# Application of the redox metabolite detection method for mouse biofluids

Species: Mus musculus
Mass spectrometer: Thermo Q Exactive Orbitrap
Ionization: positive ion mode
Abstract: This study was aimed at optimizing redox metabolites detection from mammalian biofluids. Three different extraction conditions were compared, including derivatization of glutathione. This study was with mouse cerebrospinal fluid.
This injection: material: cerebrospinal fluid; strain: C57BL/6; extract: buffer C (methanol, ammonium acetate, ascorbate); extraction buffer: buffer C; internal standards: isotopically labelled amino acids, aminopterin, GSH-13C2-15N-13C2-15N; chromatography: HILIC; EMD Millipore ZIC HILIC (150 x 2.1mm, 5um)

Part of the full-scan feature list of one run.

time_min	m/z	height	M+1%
7.95	357.282	4.7e4	-
7.95	217.154	3.5e4	-
7.95	332.999	3.1e4	-
7.95	170.129	2.9e4	-
7.98	173.092	7.6e4	-
7.98	167.045	5.2e4	-
7.98	137.035	3.5e4	-
7.98	122.096	2.5e4	-
8.00	225.048	8.6e4	-
8.00	307.095	6.4e4	-
8.00	367.022	4.2e4	-
8.00	89.035	3.9e4	-
8.00	224.113	3.8e4	-
8.00	246.144	3.3e4	-
8.03	353.087	6.2e4	-
8.03	359.039	5.7e4	-
8.03	408.179	5.6e4	-
8.03	382.078	5.2e4	-
8.03	326.088	4.6e4	-
8.03	155.045	4.3e4	-
8.03	172.097	3.8e4	-
8.03	211.019	3.5e4	-
8.03	331.044	3.3e4	-
8.03	162.099	3.0e4	-
8.03	147.076	2.8e4	-
8.03	206.102	2.5e4	-
8.03	210.112	2.2e4	-
8.05	717.060	1.1e5	-
8.05	179.040	8.8e4	-
8.05	342.044	8.2e4	-
8.05	148.025	7.1e4	-
8.05	364.136	5.9e4	-
8.05	287.043	5.2e4	-
8.05	425.287	5.0e4	-
8.05	144.102	4.8e4	-
8.05	448.050	4.8e4	-
8.05	535.264	4.7e4	-
8.05	497.059	4.5e4	-
8.05	354.120	4.1e4	-
8.05	214.099	4.1e4	-
8.05	252.159	4.1e4	-
8.05	112.076	4.1e4	-
8.05	393.050	3.5e4	-
8.05	522.281	3.3e4	-
8.05	317.149	3.1e4	-
8.05	364.342	3.1e4	-
8.05	404.235	3.0e4	-
8.05	230.175	2.9e4	-
8.05	192.065	2.6e4	-
8.08	285.046	7.1e4	-
8.08	240.142	4.9e4	-
8.08	229.235	4.0e4	-
8.08	501.054	3.9e4	-
8.08	213.063	3.7e4	-
8.08	211.169	3.4e4	-
8.08	189.051	3.3e4	-
8.08	141.006	2.8e4	-
8.08	254.175	2.7e4	-
8.10	336.053	9.5e4	-
8.10	283.049	3.6e4	-
8.10	257.153	3.5e4	-
8.10	442.059	3.3e4	-
8.10	111.055	2.3e4	-
8.13	709.072	1.1e5	-
8.13	80.948	9.7e4	-
8.13	177.043	8.2e4	-
8.13	298.093	5.8e4	-
8.13	198.011	5.0e4	-
8.13	719.057	4.9e4	-
8.13	131.118	4.4e4	-
8.13	355.284	3.9e4	-
8.13	284.982	3.6e4	-
8.13	183.102	3.3e4	-
8.13	391.053	3.0e4	-
8.13	194.049	2.8e4	-
8.13	417.238	2.8e4	-
8.15	197.089	1.2e5	-
8.15	444.056	7.9e4	-
8.15	175.043	7.8e4	-
8.15	327.252	7.3e4	-
8.15	446.053	6.8e4	-
8.15	263.000	6.3e4	-
8.15	326.125	5.8e4	-
8.15	156.984	5.3e4	-
8.15	147.029	4.9e4	-
8.15	499.057	4.8e4	-
8.15	115.957	4.4e4	-
8.15	193.054	4.4e4	-
8.15	298.346	4.2e4	-
8.15	82.945	4.0e4	-
8.15	207.061	3.8e4	-
8.15	480.234	3.2e4	-
8.15	390.321	2.9e4	-
8.15	174.131	2.9e4	-
8.15	126.055	2.9e4	-
8.15	195.088	2.7e4	-
8.15	188.035	2.7e4	-
8.18	247.057	7.0e4	-
8.18	180.087	6.4e4	-
8.18	238.092	5.9e4	-
8.18	226.128	5.4e4	-
8.18	244.118	4.5e4	-
8.18	362.211	3.9e4	-
8.18	418.352	3.7e4	-
8.18	621.439	3.7e4	-
8.18	128.034	3.4e4	-
8.18	277.179	3.2e4	-
8.18	344.091	3.1e4	-
8.18	300.201	3.1e4	-
8.18	123.117	3.1e4	-
8.18	127.050	2.6e4	-
8.20	300.165	1.0e5	-
8.20	259.092	7.0e4	-
8.20	451.007	6.7e4	-
8.20	191.111	5.2e4	-
8.20	234.185	4.6e4	-
8.20	154.086	3.6e4	-
8.20	612.181	2.8e4	-
8.23	181.008	9.0e4	-
8.23	203.015	4.8e4	-
8.23	147.076	4.4e4	-
8.23	203.103	4.2e4	-
8.23	128.071	3.4e4	-
8.23	403.993	3.1e4	-
8.25	154.134	5.0e4	-
8.25	185.092	4.5e4	-
8.28	140.118	5.1e4	-
8.28	173.201	3.9e4	-
8.28	219.134	3.7e4	-
8.28	452.394	3.2e4	-
8.28	449.293	3.0e4	-
8.28	278.268	2.8e4	-
8.28	332.005	2.8e4	-
8.28	100.039	2.7e4	-
8.30	185.159	5.0e4	-
8.30	148.097	3.6e4	-
8.30	255.107	3.3e4	-
8.30	142.086	2.8e4	-
8.30	167.147	2.8e4	-
8.30	208.133	2.8e4	-
8.30	177.055	2.8e4	-
8.30	256.175	2.5e4	-
8.30	425.364	2.4e4	-
8.30	355.116	2.3e4	-
8.30	341.397	2.3e4	-
8.30	141.066	2.0e4	-
8.33	183.162	1.2e5	-
8.33	293.063	5.3e4	-
8.33	190.993	5.1e4	-
8.33	533.387	4.6e4	-
8.33	251.051	4.2e4	-
8.33	267.028	2.7e4	-
8.33	309.042	2.7e4	-
8.33	273.253	2.7e4	-
8.33	220.133	2.6e4	-
8.33	326.378	2.5e4	-
8.33	144.102	2.4e4	-
8.33	319.284	2.2e4	-
8.35	107.070	3.2e4	-
8.35	539.163	2.6e4	-
8.35	212.974	2.5e4	-
8.35	172.141	2.5e4	-
8.35	287.221	2.4e4	-
8.35	136.076	2.3e4	-
8.38	164.067	7.8e4	-
8.38	236.014	4.4e4	-
8.38	226.097	2.3e4	-
8.38	220.177	2.1e4	-
8.40	488.300	5.8e4	-
8.40	614.482	5.0e4	-
8.40	118.068	2.7e4	-
8.40	496.420	2.5e4	-
8.40	197.154	1.9e4	-
8.43	262.128	9.5e4	-
8.43	250.086	7.9e4	-
8.43	186.160	6.7e4	-
8.43	435.300	5.4e4	-
8.43	406.131	5.1e4	-
8.43	252.009	3.9e4	-
8.43	203.223	3.4e4	-
8.43	234.149	2.9e4	-
8.43	211.180	2.7e4	-
8.43	124.112	2.4e4	-
8.45	233.063	8.3e4	-
8.45	444.404	2.3e4	-
8.45	200.201	2.2e4	-
8.45	384.253	2.0e4	-
8.50	255.008	9.0e4	-
8.50	314.084	5.4e4	-
8.50	219.097	3.0e4	-
8.53	476.394	8.5e4	-
8.53	156.987	6.5e4	-
8.53	128.953	6.1e4	-
8.53	164.128	3.8e4	-
8.53	234.982	2.9e4	-
8.53	74.099	2.8e4	-
8.53	99.055	2.6e4	-
8.55	248.016	1.1e5	-
8.55	139.018	7.2e4	-
8.55	219.026	7.0e4	-
8.55	141.051	6.4e4	-
8.55	279.047	6.1e4	-
8.55	174.087	5.9e4	-
8.55	241.129	4.4e4	-
8.55	124.041	2.5e4	-
8.55	279.180	2.4e4	-
8.58	250.051	1.2e5	-
8.58	230.006	1.1e5	-
8.58	229.043	9.2e4	-
8.58	522.383	4.6e4	-
8.58	160.181	4.0e4	-
8.58	309.227	3.5e4	-
8.58	168.138	3.3e4	-
8.58	202.069	3.1e4	-
8.58	193.008	2.9e4	-
8.58	138.091	2.6e4	-
8.58	499.204	2.2e4	-
8.60	143.040	2.8e4	-
8.60	280.162	2.5e4	-
8.60	212.164	2.4e4	-
8.63	308.028	3.7e4	-
8.63	142.086	2.1e4	-
8.65	261.120	1.0e5	-
8.65	191.102	9.9e4	-
8.65	74.099	6.9e4	-
8.65	457.157	5.6e4	-
8.65	557.246	5.4e4	-
8.65	355.170	4.9e4	-
8.65	162.998	4.3e4	-
8.65	471.105	3.7e4	-
8.65	216.066	3.6e4	-
8.65	247.140	3.6e4	-
8.65	301.074	3.3e4	-
8.65	126.055	2.9e4	-
8.65	74.079	2.2e4	-
8.68	383.115	9.6e4	-
8.68	493.349	8.6e4	45
8.68	213.048	7.7e4	-
8.68	231.058	6.6e4	-
8.68	407.075	5.4e4	-
8.68	140.002	5.1e4	-
8.68	440.909	4.7e4	-
8.68	225.196	3.9e4	-
8.68	168.123	3.6e4	-
8.68	294.956	3.4e4	-
8.68	414.177	3.2e4	-
8.68	445.119	2.3e4	-
8.70	521.381	1.1e5	-
8.70	120.044	8.2e4	-
8.70	441.212	7.3e4	-
8.70	385.003	6.6e4	-
8.70	495.075	6.2e4	-
8.70	322.999	5.3e4	-
8.70	156.149	4.3e4	-
8.70	132.110	4.0e4	-
8.70	441.230	3.9e4	-
8.70	221.063	3.7e4	-
8.70	167.081	3.2e4	-
8.70	124.024	3.1e4	-
8.70	165.001	3.0e4	-
8.70	485.126	2.3e4	-
8.73	211.019	1.1e5	-
8.73	441.410	8.7e4	-
8.73	386.146	7.9e4	-
8.73	184.045	4.1e4	-
8.73	135.080	4.0e4	-
8.73	101.060	3.4e4	-
8.73	80.049	3.2e4	-
8.73	665.464	3.1e4	-
8.73	180.978	2.7e4	-
8.75	117.139	1.0e5	-
8.75	110.290	8.7e4	-
8.75	176.092	6.6e4	-
8.75	176.081	6.3e4	-
8.75	165.080	5.9e4	-
8.75	596.231	5.0e4	-
8.75	82.014	4.8e4	-
8.75	255.058	3.7e4	-
8.75	124.039	3.6e4	-
8.75	109.101	3.4e4	-
8.75	417.238	3.3e4	-
8.75	103.955	2.5e4	-
8.78	165.051	9.4e4	-
8.78	107.065	6.9e4	-
8.78	78.067	6.4e4	-
8.78	193.122	2.2e4	-
8.80	156.070	7.7e4	-
8.80	181.028	3.6e4	-
8.80	111.055	3.2e4	-
8.80	403.014	3.1e4	-
8.80	100.024	2.7e4	-
8.83	435.012	6.1e4	-
8.83	179.064	4.3e4	-
8.83	685.201	3.3e4	-
8.83	117.082	2.7e4	-
8.85	419.016	7.0e4	-
8.85	418.009	6.8e4	-
8.85	332.005	3.9e4	-
8.85	218.150	2.6e4	-
8.88	397.022	1.1e5	-
8.88	335.094	7.8e4	-
8.88	117.076	6.8e4	-
8.88	189.037	6.1e4	-
8.88	357.282	5.8e4	-
8.88	236.977	5.7e4	-
8.88	167.092	5.5e4	-
8.88	235.969	4.8e4	-
8.88	412.999	4.5e4	-
8.88	99.055	4.3e4	-
8.88	289.273	3.0e4	-
8.90	571.081	1.1e5	-
8.90	265.085	8.9e4	-
8.90	555.102	8.2e4	-
8.90	259.128	7.4e4	-
8.90	301.998	6.6e4	-
8.90	538.162	6.2e4	-
8.90	101.107	5.8e4	-
8.90	281.012	4.9e4	-
8.90	421.321	4.4e4	-
8.90	235.080	4.3e4	-
8.90	612.181	3.7e4	-
8.93	465.047	7.8e4	-
8.93	581.052	7.7e4	-
8.93	286.044	4.0e4	-
8.93	347.077	3.6e4	-
8.93	141.091	3.3e4	-
8.95	396.027	1.1e5	-
8.95	132.117	8.3e4	-
8.95	404.013	6.0e4	-
8.95	132.085	5.4e4	-
8.95	405.020	4.2e4	-
8.95	211.169	3.7e4	-
8.95	365.088	3.5e4	-
8.95	115.050	3.1e4	-
8.98	86.060	9.7e4	-
8.98	284.079	7.7e4	-
8.98	291.068	6.6e4	-
8.98	747.118	5.5e4	-
8.98	234.047	5.0e4	-
8.98	280.104	3.9e4	-
9.00	132.083	1.1e5	-
9.00	460.019	9.6e4	-
9.00	381.118	8.8e4	-
9.00	417.042	7.9e4	-
9.00	417.069	7.3e4	-
9.00	222.097	6.0e4	-
9.00	170.092	4.8e4	-
9.00	293.097	4.8e4	-
9.00	145.049	4.4e4	-
9.00	144.029	3.4e4	-
9.03	389.011	1.0e5	-
9.03	324.092	8.6e4	-
9.03	399.032	8.2e4	-
9.03	233.113	8.1e4	-
9.03	230.095	7.8e4	-
9.03	348.070	7.3e4	-
9.03	559.557	5.8e4	-
9.03	231.030	5.5e4	-
9.03	132.087	4.8e4	-
9.03	266.087	4.7e4	-
9.03	471.104	4.5e4	-
9.03	580.044	4.4e4	-
9.03	216.993	4.3e4	-
9.03	75.093	4.2e4	-
9.03	398.049	3.7e4	-
9.05	292.972	8.7e4	-
9.05	144.065	8.5e4	-
9.05	751.063	7.1e4	-
9.05	153.091	3.9e4	-
9.08	380.030	9.6e4	-
9.08	195.069	7.8e4	-
9.08	507.036	7.0e4	-
9.08	199.009	6.6e4	-
9.08	391.047	5.4e4	-
9.08	268.084	5.3e4	-
9.08	354.975	5.0e4	-
9.08	139.112	4.5e4	-
9.08	128.034	4.2e4	-
9.10	516.032	9.8e4	-
9.10	250.188	8.7e4	-
9.10	326.095	8.0e4	-
9.10	300.539	8.0e4	-
9.10	566.060	6.9e4	-
9.10	467.548	6.5e4	-
9.10	735.088	6.2e4	-
9.10	417.009	5.9e4	-
9.12	415.026	1.0e5	49
9.12	258.520	1.0e5	-
9.12	367.149	9.0e4	-
9.12	304.113	8.9e4	-
9.12	276.040	8.1e4	-
9.12	314.011	7.8e4	-
9.12	379.532	7.5e4	-
9.12	442.538	5.9e4	-
9.12	115.075	5.8e4	-
9.12	283.059	5.1e4	-
9.15	130.012	1.2e5	-
9.15	272.043	9.2e4	-
9.15	368.549	8.2e4	-
9.15	115.039	6.8e4	-
